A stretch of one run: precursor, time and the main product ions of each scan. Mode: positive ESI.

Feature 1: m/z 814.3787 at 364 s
# s above 40% of base peak
327.087 383.150 415.213
# m 10-40%
119.085 281.135
# w below 10%
135.082 147.065 383.108 415.245 432.217 432.233 432.255 437.195 779.511

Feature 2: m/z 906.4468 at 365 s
# s above 40% of base peak
415.216 492.235
# m 10-40%
119.087 416.209 432.238
# w below 10%
120.090 133.062 135.081 145.062 163.075 175.077 281.139 295.124 325.141 397.214 437.203 438.204 457.279 853.527

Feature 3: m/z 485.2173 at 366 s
# s above 40% of base peak
161.060 177.052 237.113 353.104 409.172
# m 10-40%
59.051 151.043 157.103 165.051 172.177 203.076 205.055 205.122 219.099 368.123 383.147 411.102 429.144 485.222
# w below 10%
133.059 173.171 217.025

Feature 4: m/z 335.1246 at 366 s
# s above 40% of base peak
317.207
# m 10-40%
80.051

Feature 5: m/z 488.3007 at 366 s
# s above 40% of base peak
453.168 453.187 471.297 488.297
# m 10-40%
74.100 219.103 273.103 286.226 397.134
# w below 10%
73.031 119.085

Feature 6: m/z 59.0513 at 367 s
# s above 40% of base peak
43.020
# m 10-40%
42.013 59.049
# w below 10%
41.041 44.029

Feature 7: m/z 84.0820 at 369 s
# s above 40% of base peak
42.038
# m 10-40%
43.058
# w below 10%
41.043 57.936

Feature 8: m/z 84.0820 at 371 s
# s above 40% of base peak
42.037
# m 10-40%
41.041 43.056
# w below 10%
41.048 57.936 68.051

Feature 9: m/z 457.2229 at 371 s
# s above 40% of base peak
327.081 383.150
# m 10-40%
137.059 151.037 151.075 203.104 205.119 207.100 219.067 233.080 295.058 297.083 345.101 439.209 457.227
# w below 10%
91.055 133.064 149.058 177.055 371.144 393.103 411.149

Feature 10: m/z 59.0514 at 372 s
# s above 40% of base peak
43.020
# m 10-40%
42.013
# w below 10%
41.042 41.049

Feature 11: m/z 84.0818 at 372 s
# s above 40% of base peak
42.038
# m 10-40%
41.043 43.057

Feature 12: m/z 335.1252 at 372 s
# s above 40% of base peak
335.126
# w below 10%
109.064

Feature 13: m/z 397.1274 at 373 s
# s above 40% of base peak
279.029 341.069 397.122
# m 10-40%
210.035 225.050 281.039 295.070 309.037 313.079 365.090 365.111 369.131
# w below 10%
223.040 242.056 270.058 283.016 295.027 298.043 326.039 333.166 351.093 351.169

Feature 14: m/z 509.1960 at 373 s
# s above 40% of base peak
107.049 137.062 279.098 402.148
# m 10-40%
169.092 403.138 403.160
# w below 10%
77.039

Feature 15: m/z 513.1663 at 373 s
# s above 40% of base peak
513.165
# w below 10%
292.215

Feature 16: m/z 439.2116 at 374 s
# s above 40% of base peak
233.080 383.144
# m 10-40%
91.056 133.064 145.062 147.116 163.070 165.054 171.082 189.089 191.109 203.111 205.122 217.086 219.099 221.111 221.123 237.116 299.200 311.088 325.106 367.277

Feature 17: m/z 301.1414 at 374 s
# s above 40% of base peak
83.050 255.157
# m 10-40%
127.005 155.074

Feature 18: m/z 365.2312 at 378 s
# s above 40% of base peak
335.087 347.219 365.228
# m 10-40%
95.089 187.127

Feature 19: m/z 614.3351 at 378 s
# s above 40% of base peak
527.312 573.304
# m 10-40%
509.295 527.282
# w below 10%
133.065 149.055 151.039 283.048 319.244 357.203 463.284 509.274 573.361

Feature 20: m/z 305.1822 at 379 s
# s above 40% of base peak
91.055 92.058 213.238
# m 10-40%
58.067 212.234
# w below 10%
59.070 65.039

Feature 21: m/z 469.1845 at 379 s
# s above 40% of base peak
393.138
# m 10-40%
217.084 451.222 469.188
# w below 10%
59.054 105.076 133.097 161.054 187.076 205.079 245.084 353.108

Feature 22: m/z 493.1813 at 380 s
# s above 40% of base peak
120.080 219.149 247.143 493.183
# m 10-40%
72.083 105.071 107.050 133.065 145.065 160.084 163.074 164.081 171.150 190.092 199.141 267.152 295.141 301.186 321.200 346.215 394.217 465.287

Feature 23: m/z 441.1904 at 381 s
# s above 40% of base peak
349.102 367.120 423.180
# m 10-40%
147.041 153.018 189.088 215.096 229.087 247.096 321.113 339.129 349.120 355.125 423.405 441.189
# w below 10%
157.070 187.072 297.106 307.102 313.061 313.084 369.142

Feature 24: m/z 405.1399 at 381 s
# s above 40% of base peak
105.070
# m 10-40%
79.057 107.050 119.089 121.064 128.061 133.068 145.069 199.076 213.087 387.220 387.246
# w below 10%
80.050 81.074 147.113 148.082 151.108 181.087 199.060 199.110 319.168 345.185

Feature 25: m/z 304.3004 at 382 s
# s above 40% of base peak
91.054 212.235 304.296
# m 10-40%
58.067
# w below 10%
65.039

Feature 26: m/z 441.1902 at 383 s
# s above 40% of base peak
153.020 207.105 215.103 349.109 367.120 423.189
# m 10-40%
147.040 157.101 163.045 165.015 179.036 189.092 219.106 303.110 307.099 313.071 323.115 385.122 423.381
# w below 10%
69.069 261.093 297.119

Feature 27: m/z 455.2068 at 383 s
# s above 40% of base peak
151.040 399.146 455.213
# m 10-40%
177.056 205.085 223.098 381.135
# w below 10%
121.064 133.065 149.061 151.076 175.038 177.088 203.103 205.124 221.119 267.065 297.079 339.136 341.099 369.132 437.201

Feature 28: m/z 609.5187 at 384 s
# s above 40% of base peak
221.084 261.220 267.005 278.251 296.251 355.060
# m 10-40%
121.102 135.116 158.114 243.220 261.234 279.257 281.055 294.246 316.228 355.073
# w below 10%
91.058 163.144 189.122

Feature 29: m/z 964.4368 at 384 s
# s above 40% of base peak
964.438
# m 10-40%
155.070 241.106 327.142
# w below 10%
69.035 173.079 259.116 345.155 413.183 431.174 431.197 499.189 499.223 517.208 517.225 585.242 585.278 603.272 671.275 757.342 843.385 947.423

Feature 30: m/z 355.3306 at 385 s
# s above 40% of base peak
261.217
# m 10-40%
73.047 81.072 133.063 243.057 266.995 268.976 292.226
# w below 10%
60.082 67.056 69.071 91.056 95.085 109.105

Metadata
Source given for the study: unidentified soil organisms
Mass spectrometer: TripleTOF 5600
Method: positive mode, TripleTOF 5600
Material: soil
Project: Nitrogen deposition soil samples
MassIVE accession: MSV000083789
